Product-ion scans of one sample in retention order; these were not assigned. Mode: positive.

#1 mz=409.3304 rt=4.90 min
{409.3316, 71}; {392.2925, 63}; {391.3232, 7}; {391.2823, 5}; {373.3038, 5}; {321.2429, 8}; {307.2305, 8}; {293.2129, 5}; {280.1639, 11}; {279.1935, 8}; {265.1844, 5}; {262.1488, 6}; {247.1732, 5}; {237.1477, 6}; {207.1396, 4}; {205.1224, 6}; {179.1077, 6}; {177.0904, 11}; {173.0942, 4}; {168.0350, 7}; {167.0349, 18}; {165.0911, 9}; {163.0744, 9}; {151.0767, 8}; {150.0277, 47}; {149.0238, 100}; {71.0885, 6}; {57.0732, 4}

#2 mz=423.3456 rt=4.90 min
{423.3482, 100}; {405.3372, 17}; {391.3268, 12}; {381.3402, 6}; {373.3110, 22}; {321.2443, 11}; {307.2181, 6}; {293.2125, 11}; {279.2001, 10}; {265.1821, 11}; {261.1815, 7}; {251.1670, 11}; {243.1774, 8}; {233.1501, 6}; {219.1434, 7}; {205.1228, 6}; {201.1280, 5}; {195.1028, 5}; {191.1071, 9}; {179.1061, 8}; {177.0917, 23}; {165.0927, 19}; {163.0779, 9}; {151.0754, 10}; {149.0608, 5}; {99.1146, 5}; {71.0891, 8}; {57.0731, 5}

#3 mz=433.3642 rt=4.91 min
{433.3618, 100}; {416.2568, 7}; {415.3577, 13}; {415.3315, 4}; {307.1925, 6}; {289.1786, 5}; {275.1630, 5}; {167.0969, 6}; {167.0705, 13}; {155.0693, 82}; {149.0293, 5}; {149.0209, 16}; {85.1042, 7}; {71.0876, 6}

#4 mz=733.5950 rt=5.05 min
{733.5947, 17}; {675.5410, 100}; {184.0729, 29}

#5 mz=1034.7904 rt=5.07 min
{1034.7881, 45}; {698.5287, 9}; {697.5237, 100}; {638.4517, 20}; {514.4575, 6}

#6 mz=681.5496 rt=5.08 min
{681.5507, 100}; {664.4561, 1}; {622.4720, 29}; {498.4880, 15}; {474.4671, 2}; {468.4779, 2}

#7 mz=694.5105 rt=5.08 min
{694.5121, 100}; {665.4813, 5}; {664.9905, 2}; {664.9664, 3}; {654.4122, 3}; {624.3986, 1}; {579.5348, 29}; {492.4738, 9}; {474.4668, 10}; {448.7812, 3}; {280.2612, 1}

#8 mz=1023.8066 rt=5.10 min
{1023.8019, 23}; {1005.6499, 100}; {993.9302, 14}; {963.5521, 5}; {963.4338, 5}; {861.6166, 15}; {856.5766, 5}; {843.6007, 16}; {843.5624, 4}; {699.5392, 13}; {698.5369, 10}; {697.5280, 72}; {681.5449, 9}; {675.5453, 51}; {639.4897, 6}; {638.4689, 14}; {633.5163, 17}; {537.5107, 15}; {536.5061, 19}; {519.5231, 6}; {519.4926, 51}; {518.4976, 57}; {501.4916, 6}; {262.2486, 11}; {184.0776, 11}

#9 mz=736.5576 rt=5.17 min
{736.5522, 29}; {678.5054, 100}; {664.4752, 4}; {184.0726, 18}

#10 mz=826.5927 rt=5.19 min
{826.5874, 100}; {808.5813, 66}; {549.4896, 3}; {184.0731, 18}

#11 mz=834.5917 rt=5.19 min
{834.5888, 100}; {816.5873, 53}; {776.6096, 4}; {776.5804, 13}; {776.5185, 3}; {775.4822, 3}; {730.5639, 3}; {724.5380, 2}; {723.5452, 9}; {720.5298, 3}; {702.5676, 9}; {701.5599, 6}; {689.4880, 5}; {651.5417, 4}; {649.5394, 2}; {649.5184, 7}; {510.4829, 7}; {492.4788, 43}; {474.4663, 3}; {474.4514, 3}; {264.2700, 3}; {254.2499, 3}; {236.2379, 8}; {224.2329, 2}; {184.0736, 12}

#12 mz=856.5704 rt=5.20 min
{856.5712, 100}; {798.5533, 11}; {796.5493, 1}; {782.5269, 2}; {755.5349, 1}; {755.5179, 2}; {753.5384, 3}; {739.5302, 2}; {724.5322, 1}; {712.4883, 2}; {711.4753, 1}; {698.4280, 2}; {671.4466, 1}; {577.5077, 1}; {191.0485, 1}; {185.0808, 1}; {184.0737, 14}

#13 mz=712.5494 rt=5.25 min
{712.5430, 74}; {702.5600, 9}; {701.5574, 100}; {695.5137, 5}; {664.4682, 39}; {653.4636, 7}; {540.4770, 23}; {518.4846, 4}; {184.0742, 35}

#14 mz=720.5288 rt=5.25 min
{720.5294, 100}; {718.2338, 2}; {691.4927, 2}; {690.9942, 6}; {680.4270, 2}; {654.4231, 1}; {654.3906, 1}; {616.1752, 1}; {558.5237, 1}; {518.4917, 6}; {500.4837, 4}; {500.4666, 2}; {461.7913, 1}; {391.2754, 1}; {313.1414, 1}; {280.2636, 1}; {185.0783, 1}; {184.0723, 4}; {86.0963, 1}

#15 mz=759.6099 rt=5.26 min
{701.5556, 100}; {184.0730, 27}

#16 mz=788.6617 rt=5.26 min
{730.5375, 4}; {701.5509, 100}; {184.0732, 22}

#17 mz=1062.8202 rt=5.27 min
{1062.8246, 9}; {740.5166, 4}; {726.5476, 9}; {725.5449, 4}; {724.5580, 4}; {724.5325, 25}; {724.4970, 8}; {723.5883, 10}; {723.5366, 100}; {702.5656, 10}; {701.5617, 65}; {699.5536, 8}; {664.4690, 8}; {599.5019, 14}; {184.0763, 15}

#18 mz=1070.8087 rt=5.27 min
{1070.8066, 100}; {1050.3584, 3}; {725.5563, 1}; {724.5299, 7}; {723.5372, 14}; {720.5314, 6}; {720.4992, 1}; {690.9883, 4}; {664.4864, 1}; {575.4024, 1}; {429.3734, 1}; {184.0795, 1}

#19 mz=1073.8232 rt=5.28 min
{724.5489, 10}; {723.5363, 100}; {664.4602, 14}

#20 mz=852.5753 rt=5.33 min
{835.5276, 16}; {575.5026, 100}

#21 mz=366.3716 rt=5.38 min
{366.3732, 100}; {349.3440, 16}; {349.3023, 6}; {349.2852, 7}; {348.2704, 4}; {331.3309, 9}; {324.1856, 5}; {307.2088, 4}; {306.1843, 7}; {283.2025, 12}; {282.1923, 4}; {282.1721, 4}; {282.1358, 4}; {279.0936, 74}; {223.1068, 8}; {223.0748, 5}; {212.1924, 3}; {201.0486, 3}; {88.1130, 23}

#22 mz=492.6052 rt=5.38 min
{475.2990, 9}; {447.3450, 8}; {429.3712, 100}; {419.2319, 5}; {363.1685, 11}; {251.0457, 4}; {165.0905, 9}; {102.1284, 48}

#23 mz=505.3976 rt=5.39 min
{505.4024, 100}; {408.3500, 3}; {59.0630, 30}

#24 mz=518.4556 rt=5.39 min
{518.4518, 100}; {431.3441, 19}; {165.0528, 2}; {88.1136, 35}

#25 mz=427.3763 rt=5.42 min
{427.3749, 100}; {410.4117, 10}; {369.2188, 5}; {344.1854, 14}; {340.2051, 9}; {315.2551, 7}; {231.1366, 6}; {185.1162, 56}; {149.0994, 7}; {139.1103, 19}; {121.1001, 12}; {111.1167, 5}; {88.1173, 9}; {71.0906, 3}

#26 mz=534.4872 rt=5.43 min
{534.4818, 44}; {517.3606, 6}; {517.3275, 6}; {517.2281, 5}; {447.3748, 9}; {439.1302, 10}; {369.0154, 8}; {363.1796, 4}; {307.1125, 4}; {149.0187, 6}; {143.1535, 4}; {143.1220, 4}; {88.1138, 100}; {88.0767, 5}

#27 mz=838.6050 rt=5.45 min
{838.6036, 29}; {780.5518, 100}; {753.5222, 4}; {184.0742, 12}

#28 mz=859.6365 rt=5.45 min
{859.6337, 44}; {469.3658, 16}; {413.2665, 100}

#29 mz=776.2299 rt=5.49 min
{776.2291, 100}; {741.1918, 17}; {730.5389, 5}; {717.4433, 24}; {593.4503, 23}; {571.4655, 2}; {519.1401, 5}; {503.1071, 15}; {445.1177, 23}; {429.0871, 21}; {415.0390, 2}; {389.1141, 2}; {371.1014, 41}; {355.0696, 39}; {341.0181, 16}; {297.0829, 6}; {281.0513, 18}; {266.9988, 6}; {223.0646, 6}; {207.0328, 2}; {184.0730, 3}

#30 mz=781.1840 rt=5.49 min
{781.1843, 77}; {375.0968, 4}; {373.1006, 4}; {185.0765, 12}; {184.0734, 100}

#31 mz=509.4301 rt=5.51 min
{509.4263, 100}; {451.3761, 30}; {409.3247, 9}; {223.1418, 3}; {179.1128, 2}; {165.0952, 9}; {88.1122, 3}; {59.0628, 28}; {57.0732, 3}

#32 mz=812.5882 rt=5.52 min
{754.5368, 100}; {752.5161, 5}; {627.5237, 5}; {184.0728, 13}

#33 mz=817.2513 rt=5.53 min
{817.2598, 10}; {730.5354, 100}; {184.0732, 10}

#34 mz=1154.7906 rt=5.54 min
{1154.7996, 100}; {1123.7988, 3}; {827.5311, 14}; {827.5109, 3}; {826.5217, 22}; {777.5190, 5}; {776.5164, 5}; {768.4924, 8}; {754.5217, 5}; {753.5286, 17}; {753.5083, 7}; {752.5165, 69}; {750.5453, 4}; {749.5792, 3}; {741.5480, 7}; {731.5405, 3}; {693.4446, 13}

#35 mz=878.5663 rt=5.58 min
{861.5574, 9}; {860.6084, 100}; {819.4773, 30}; {818.4943, 24}; {802.5280, 4}; {753.5215, 6}; {698.5549, 22}; {695.4910, 21}; {694.4847, 10}; {624.2983, 5}; {601.5208, 77}; {554.5121, 9}; {536.5027, 70}; {526.3392, 6}; {518.4925, 29}; {506.4880, 8}; {264.2725, 13}; {184.0758, 6}

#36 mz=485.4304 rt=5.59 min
{485.4316, 100}; {467.4001, 2}; {467.3481, 5}; {450.4237, 2}; {339.1100, 2}; {59.0631, 37}

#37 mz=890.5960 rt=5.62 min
{873.5465, 17}; {613.5180, 100}; {327.2896, 5}

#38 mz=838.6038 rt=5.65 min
{838.6058, 31}; {780.5528, 100}; {184.0735, 11}

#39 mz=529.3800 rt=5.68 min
{529.3793, 28}; {469.3640, 100}

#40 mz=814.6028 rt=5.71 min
{814.6030, 19}; {756.5527, 100}; {184.0741, 13}

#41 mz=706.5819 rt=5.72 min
{706.5825, 100}; {688.5728, 2}; {187.0803, 2}; {186.0774, 10}; {185.0759, 13}; {184.0730, 28}

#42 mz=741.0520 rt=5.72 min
{741.0508, 29}; {726.5737, 14}; {726.5302, 5}; {725.5553, 100}; {719.4785, 4}; {719.4458, 9}; {704.5874, 7}; {703.5714, 88}; {682.4543, 32}; {666.4861, 29}; {600.4996, 5}; {595.4809, 6}; {595.4559, 14}; {573.4811, 11}; {542.5038, 8}; {542.4745, 6}; {500.3117, 5}; {184.0725, 43}

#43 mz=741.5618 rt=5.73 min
{726.5590, 47}; {725.5515, 39}; {719.4688, 9}; {705.5693, 4}; {704.5800, 25}; {703.5792, 29}; {682.4570, 100}; {667.4984, 8}; {666.5081, 6}; {666.4858, 8}; {558.4720, 11}; {543.4993, 5}; {542.4963, 7}; {185.0768, 4}; {184.0730, 61}; {162.9542, 6}

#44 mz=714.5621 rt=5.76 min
{704.5776, 16}; {703.5721, 100}; {667.4841, 6}; {666.4818, 36}; {573.4827, 8}; {542.4899, 18}; {184.0735, 37}

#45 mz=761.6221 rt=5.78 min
{761.6161, 16}; {703.5720, 100}; {184.0729, 25}

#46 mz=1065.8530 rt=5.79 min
{1065.8442, 31}; {726.5563, 7}; {725.5484, 78}; {704.5730, 10}; {703.5692, 100}; {666.4854, 12}; {542.4877, 4}; {184.0721, 15}

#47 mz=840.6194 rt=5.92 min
{782.5684, 100}; {184.0732, 15}

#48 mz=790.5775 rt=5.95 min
{790.5765, 60}; {732.5529, 100}; {404.3889, 13}; {369.3517, 36}; {184.0736, 19}

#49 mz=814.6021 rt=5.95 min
{756.5534, 85}; {673.5187, 13}; {629.5400, 100}; {628.5363, 18}; {627.5342, 15}; {342.3102, 4}; {341.3060, 4}; {184.0737, 26}

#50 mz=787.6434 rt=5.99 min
{770.5624, 7}; {729.5861, 100}; {727.5626, 15}; {624.5129, 4}; {604.4853, 7}; {186.0780, 5}; {184.0738, 52}

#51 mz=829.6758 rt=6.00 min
{771.5706, 7}; {770.4800, 100}; {769.4745, 9}; {646.4879, 84}; {645.4836, 12}; {624.5078, 8}; {184.0728, 5}

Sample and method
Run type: pooled QC
Method: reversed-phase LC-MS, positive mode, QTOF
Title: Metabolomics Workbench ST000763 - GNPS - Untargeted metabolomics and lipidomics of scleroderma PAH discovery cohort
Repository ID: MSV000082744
